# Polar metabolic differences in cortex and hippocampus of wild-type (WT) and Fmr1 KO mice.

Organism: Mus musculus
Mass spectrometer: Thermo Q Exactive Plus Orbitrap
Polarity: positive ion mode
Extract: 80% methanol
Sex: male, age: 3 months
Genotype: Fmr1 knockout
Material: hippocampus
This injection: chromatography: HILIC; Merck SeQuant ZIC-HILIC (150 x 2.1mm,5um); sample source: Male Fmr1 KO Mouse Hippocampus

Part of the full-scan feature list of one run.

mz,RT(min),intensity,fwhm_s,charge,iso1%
525.285,8.18,9.1e6,11,1,19
741.278,8.18,2.9e6,15,-,-
394.215,8.18,2.3e6,11,-,-
132.077,8.20,2.3e9,27,1,5
90.055,8.20,5.2e7,20,1,3
872.346,8.20,1.7e6,11,-,-
610.209,8.20,1.3e6,17,-,-
115.050,8.20,1.2e6,31,-,-
263.146,8.22,8.4e7,21,1,8
133.074,8.25,2.6e7,30,-,-
479.139,8.25,1.1e7,25,1,19
132.127,8.25,1.9e6,21,-,-
264.143,8.25,1.9e6,17,-,-
132.103,8.25,1.4e6,8,-,-
132.027,8.27,2.6e6,17,-,-
114.066,8.29,4.4e7,13,1,5
129.066,8.29,6.2e6,10,-,-
132.061,8.29,5.8e6,24,-,-
132.099,8.29,1.4e6,11,-,-
132.054,8.29,1.2e6,10,-,-
132.085,8.32,3.6e6,18,-,-
134.083,8.32,1.8e6,32,-,-
132.088,8.34,3.5e6,24,-,-
664.116,8.34,3.1e6,32,1,29
519.230,8.34,1.5e6,6,-,-
84.045,8.39,3.9e7,7,-,-
146.092,8.39,1.0e7,6,-,-
104.107,8.39,4.6e6,8,-,-
217.129,8.39,2.1e6,18,-,-
129.066,8.41,8.1e6,13,1,7
147.069,8.41,1.2e6,8,-,-
133.074,8.43,1.6e7,10,-,-
110.027,8.43,2.8e6,7,-,-
104.071,8.43,2.3e6,6,-,-
507.120,8.43,1.7e6,7,-,-
83.061,8.43,1.4e6,17,-,-
148.080,8.46,1.3e7,17,-,-
147.070,8.46,2.1e6,15,-,-
120.066,8.46,1.7e6,15,-,-
130.045,8.46,1.6e6,13,-,-
